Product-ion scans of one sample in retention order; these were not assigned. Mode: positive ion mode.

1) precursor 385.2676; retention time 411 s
133.102 12
142.942 29
144.003 17
167.888 13
172.938 16
174.985 21
197.960 10
233.183 13
243.185 13
254.936 10
256.109 16
293.195 13
297.823 14
311.371 16
322.905 11
324.018 12
326.009 14
326.041 19
326.980 11
343.269 15
345.274 16
360.219 15
371.389 10
383.181 100
383.318 14

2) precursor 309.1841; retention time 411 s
91.121 78
108.087 68
112.152 78
136.013 100
155.934 10
183.173 50
197.076 55
199.891 45
205.109 78
241.073 63
253.213 60
294.143 27
307.147 55
307.189 55
307.241 60

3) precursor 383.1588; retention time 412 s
116.059 48
142.943 35
216.767 37
227.136 39
230.040 36
232.758 37
236.085 33
237.205 36
244.954 22
246.857 22
255.050 37
269.058 50
272.733 46
272.881 29
298.243 28
322.248 51
325.201 100
325.266 32
338.911 33
341.207 49
342.223 41
343.211 32
351.223 33
359.219 44
363.194 28
378.208 19
380.348 41
381.229 24
381.303 41
381.334 24

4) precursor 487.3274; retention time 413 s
125.061 65
146.100 89
184.066 82
186.134 81
199.093 61
255.231 82
256.237 84
276.161 70
318.664 67
338.973 68
350.191 100
385.171 65
401.158 63
404.213 47
435.220 42
446.984 54
449.187 56
453.788 68
464.271 60
465.288 51
467.807 53
484.708 25
485.120 74
485.199 61
485.273 65
485.306 68
485.352 65
485.821 77

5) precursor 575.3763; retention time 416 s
158.965 52
190.962 70
301.160 56
307.175 56
310.935 96
315.181 59
315.231 59
337.674 69
339.244 61
367.286 72
371.201 50
441.306 76
448.239 74
463.838 52
481.000 96
492.352 72
527.285 56
528.753 91
538.641 98
539.316 65
541.356 80
542.849 78
546.963 89
553.330 94
554.027 96
554.327 70
554.997 74
557.344 54
557.536 81
557.973 100
563.458 57
570.081 98
572.659 85
573.386 52
573.602 59
573.817 80

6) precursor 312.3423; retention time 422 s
83.895 54
112.993 78
115.039 78
139.159 78
169.058 78
210.110 48
227.974 100
241.243 12
243.051 100
249.095 36
257.960 36
267.158 56
268.151 62
273.153 38
274.922 80
296.335 20
303.187 72
308.935 40

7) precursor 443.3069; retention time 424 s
117.836 60
140.982 68
176.097 43
177.882 49
220.069 59
244.913 63
255.228 60
271.151 88
273.094 50
308.980 35
311.295 100
312.305 81
315.008 53
325.309 32
326.034 60
330.027 35
335.224 60
353.277 37
369.046 74
381.178 50
387.134 66
388.082 43
401.214 41
408.895 68
427.376 75
440.353 37
440.424 56
440.453 47
441.163 56
441.260 34
441.297 54
441.770 44

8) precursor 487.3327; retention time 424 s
135.003 69
155.103 38
177.129 80
187.009 84
205.155 82
241.085 44
243.135 64
281.194 46
290.967 56
299.240 66
311.290 95
321.337 64
341.189 49
354.880 54
364.283 66
370.228 69
375.018 41
378.936 34
399.227 67
402.183 48
423.116 59
423.231 56
423.956 36
427.205 64
428.228 48
429.212 36
444.207 39
447.758 33
453.342 54
469.327 59
484.252 34
485.159 38
485.196 49
485.293 100
485.786 80
485.816 67

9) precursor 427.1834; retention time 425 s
159.118 60
217.133 60
220.935 40
259.076 60
269.783 60
309.277 57
311.294 70
318.227 49
323.216 62
336.125 91
339.332 32
341.704 68
345.829 60
347.003 100
347.285 70
381.287 57
385.167 79
391.472 74
395.035 72
409.342 55
411.329 74
424.226 70
425.173 64
425.243 70
425.296 66
425.365 81

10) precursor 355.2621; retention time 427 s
90.007 15
99.065 63
113.995 70
145.099 55
220.938 66
228.861 78
261.062 73
266.115 72
269.025 51
282.276 39
294.986 21
295.711 16
295.889 22
296.077 43
303.187 49
312.048 45
312.977 57
313.296 100
315.103 76
329.030 18
331.306 100
331.337 60
332.297 66
338.342 39
353.273 45
353.322 37
353.359 72

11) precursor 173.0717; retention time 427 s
120.080 27
138.980 65
148.930 78
149.983 100
156.105 85
156.969 53
171.098 65

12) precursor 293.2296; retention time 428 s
100.080 12
138.062 15
140.109 18
160.136 100
161.138 12
162.147 12
176.029 16
189.118 16
192.886 10
224.129 14
229.156 13
273.212 12
291.235 16

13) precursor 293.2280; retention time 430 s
120.083 14
142.125 20
160.101 17
160.135 100
161.134 37
173.152 18
175.151 18
219.208 16
221.204 18
223.120 20
236.938 20
245.945 20
250.176 14
273.216 19
274.216 21
276.952 20
291.208 10

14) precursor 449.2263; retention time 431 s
193.051 7
219.181 11
227.205 7
239.795 8
249.044 4
312.259 5
315.004 6
315.927 6
317.875 5
360.921 7
362.662 6
364.788 5
368.182 6
369.298 100
370.298 19
371.306 8
372.302 7
376.294 3
381.294 5
386.890 4
391.921 6
407.066 6
410.155 7
423.206 7
431.358 9
446.310 5
447.139 8
447.223 15
447.286 7
447.341 9

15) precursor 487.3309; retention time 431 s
155.087 63
182.132 74
199.120 100
218.896 63
245.227 60
260.150 68
311.307 79
329.243 51
347.314 74
365.742 84
393.064 82
405.237 72
408.231 60
409.015 91
419.904 47
441.188 88
442.095 51
449.254 79
467.238 65
469.257 81
469.361 46
482.261 46
485.115 65
485.202 58
485.267 51
485.316 60
485.390 65

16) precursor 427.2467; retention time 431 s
86.118 8
127.148 14
151.100 33
155.951 17
197.129 10
227.088 14
257.921 6
261.261 15
285.299 14
300.918 13
303.287 15
311.303 13
327.173 11
339.771 14
341.207 6
347.314 100
347.381 16
347.670 9
348.321 27
348.851 7
357.151 13
372.198 14
381.325 12
385.190 16
401.257 13
412.374 11
425.291 12

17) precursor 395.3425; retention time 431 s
109.105 42
135.079 35
190.939 49
215.891 28
310.160 43
330.964 38
331.261 41
333.296 20
354.298 35
355.232 46
357.233 39
358.284 31
372.409 47
375.172 50
377.163 34
377.320 74
378.331 44
393.203 100
393.312 27

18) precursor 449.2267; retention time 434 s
135.002 39
167.007 16
177.818 27
210.060 43
211.100 44
237.241 52
271.177 52
332.809 17
347.232 48
353.123 31
364.320 16
369.214 33
369.294 100
370.220 21
370.308 42
372.240 54
379.330 40
387.231 40
395.367 34
401.245 14
422.657 37
431.313 58
433.274 37
446.378 34
447.272 30
447.302 59

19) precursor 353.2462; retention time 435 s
82.105 19
125.099 8
128.108 12
129.074 19
147.083 13
153.121 8
160.134 9
195.214 13
204.053 12
212.200 14
224.982 16
226.213 15
257.151 14
262.785 10
268.261 12
278.979 9
279.837 11
280.080 14
295.154 9
295.280 13
296.294 12
299.050 14
303.308 11
306.749 12
307.918 10
313.285 15
320.057 11
320.335 8
321.319 32
326.774 12
327.242 9
331.299 13
332.308 13
333.310 11
338.343 100
351.189 11

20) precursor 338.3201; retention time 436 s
93.071 31
128.113 73
135.135 38
140.147 15
162.906 43
207.206 45
209.188 47
212.197 42
225.227 56
227.229 22
233.238 44
237.230 49
247.148 40
257.238 44
270.971 52
277.224 47
288.096 29
299.181 55
300.891 40
303.306 56
304.301 31
307.269 50
321.313 100
323.832 14
336.291 54

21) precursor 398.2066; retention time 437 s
106.067 36
137.087 29
145.104 25
149.024 100
150.979 28
152.099 33
159.839 28
197.062 34
205.069 37
207.158 28
211.251 30
220.846 30
223.037 43
224.073 56
226.085 22
226.947 25
239.104 34
240.103 46
241.104 23
252.066 41
267.088 28
268.099 28
270.984 25
280.107 30
296.301 28
311.297 31
311.335 25
339.244 30
355.172 31
355.701 26
368.236 30
369.868 28
380.301 27
382.419 30
387.032 25
396.364 23

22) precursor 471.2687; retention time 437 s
127.148 14
133.087 10
151.102 9
177.110 11
192.789 12
195.126 29
197.221 11
249.230 12
254.132 7
270.994 11
277.923 11
283.886 10
285.276 9
291.844 13
300.180 14
305.099 14
314.055 11
330.186 9
337.308 9
356.216 12
369.233 12
374.206 10
378.216 9
391.201 17
391.341 100
392.342 28
393.354 11
395.336 10
410.188 10
439.268 12
454.356 8
468.224 11
468.276 17
469.021 10
469.280 10
469.374 8

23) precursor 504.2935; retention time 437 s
108.091 56
125.101 63
161.135 59
188.960 50
190.956 69
235.132 53
243.033 70
246.948 56
299.264 74
311.128 53
313.270 73
313.893 61
326.879 49
331.163 43
334.201 46
340.833 60
354.014 47
391.287 43
399.203 56
401.098 59
417.165 69
420.203 51
427.898 50
438.239 40
438.964 57
439.222 59
455.344 43
465.339 46
466.336 69
493.332 50
501.236 94
501.353 93
501.877 76
502.345 100
502.435 49

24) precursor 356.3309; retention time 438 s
101.046 5
107.088 13
111.066 14
114.080 11
128.149 11
135.007 15
140.154 16
150.940 15
177.145 11
187.063 19
206.920 17
220.938 18
253.162 12
268.262 16
282.279 10
295.281 8
296.283 12
298.961 10
302.907 17
312.277 17
313.192 15
315.132 5
315.206 11
315.294 10
321.314 25
331.300 26
332.294 17
334.125 19
338.342 100
339.024 8
339.343 14
340.374 5
354.326 36

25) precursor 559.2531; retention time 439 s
124.084 54
135.007 43
142.942 100
173.069 40
177.118 41
215.158 38
233.074 51
254.116 47
255.241 53
297.260 42
314.998 50
321.198 41
324.183 44
327.217 43
359.023 45
374.163 43
387.236 42
398.127 41
411.305 53
419.212 47
435.294 43
449.879 43
457.687 55
464.460 65
473.349 53
479.386 38
501.191 41
502.230 38
509.323 41
522.853 63
524.456 43
533.977 74
545.372 39
557.312 43
557.417 38

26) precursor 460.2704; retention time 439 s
109.101 17
154.138 17
194.082 21
237.043 23
315.068 15
339.325 70
340.323 20
346.073 15
351.206 28
369.199 19
385.019 16
389.027 18
416.243 21
420.146 17
420.211 16
421.146 23
429.786 19
436.237 18
439.354 20
442.197 21
449.326 23
449.811 23
457.232 23
457.313 20
457.349 52
458.100 22
458.354 44
458.419 100

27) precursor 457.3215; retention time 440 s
147.117 68
167.079 100
177.134 79
183.044 70
193.182 62
245.141 98
285.296 28
295.192 94
324.333 42
328.194 92
329.312 87
339.331 57
351.193 23
368.179 72
373.255 70
374.286 55
378.409 62
388.855 42
398.345 62
400.194 77
407.251 66
418.312 74
444.363 55
454.313 43
455.345 72

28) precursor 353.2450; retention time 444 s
124.937 93
163.111 45
178.057 11
206.002 42
227.037 69
227.058 96
231.906 91
235.172 60
238.774 69
265.107 69
287.199 75
290.028 100
292.889 56
294.239 51
294.884 55
295.284 82
299.161 65
309.127 29
313.174 67
313.285 58
313.308 78
314.214 65
315.295 82
331.294 82
331.341 84
332.306 53
338.332 96
351.295 76
351.354 78

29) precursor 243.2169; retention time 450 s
103.078 66
109.018 69
116.081 67
119.944 10
123.122 82
135.001 59
149.964 71
168.090 62
171.031 82
178.980 69
185.096 61
199.118 64
203.971 61
223.050 64
223.145 100
241.173 62

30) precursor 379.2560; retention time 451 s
245.066 76
291.223 58
309.013 66
313.196 52
341.153 76
349.406 50
368.264 100
377.122 90
377.308 56

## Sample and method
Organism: Homo sapiens
Instrument: maXis
Clinical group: healthy
Method: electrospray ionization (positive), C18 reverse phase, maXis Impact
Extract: ethanol-water (1:1)
Material: skin swab
Dataset: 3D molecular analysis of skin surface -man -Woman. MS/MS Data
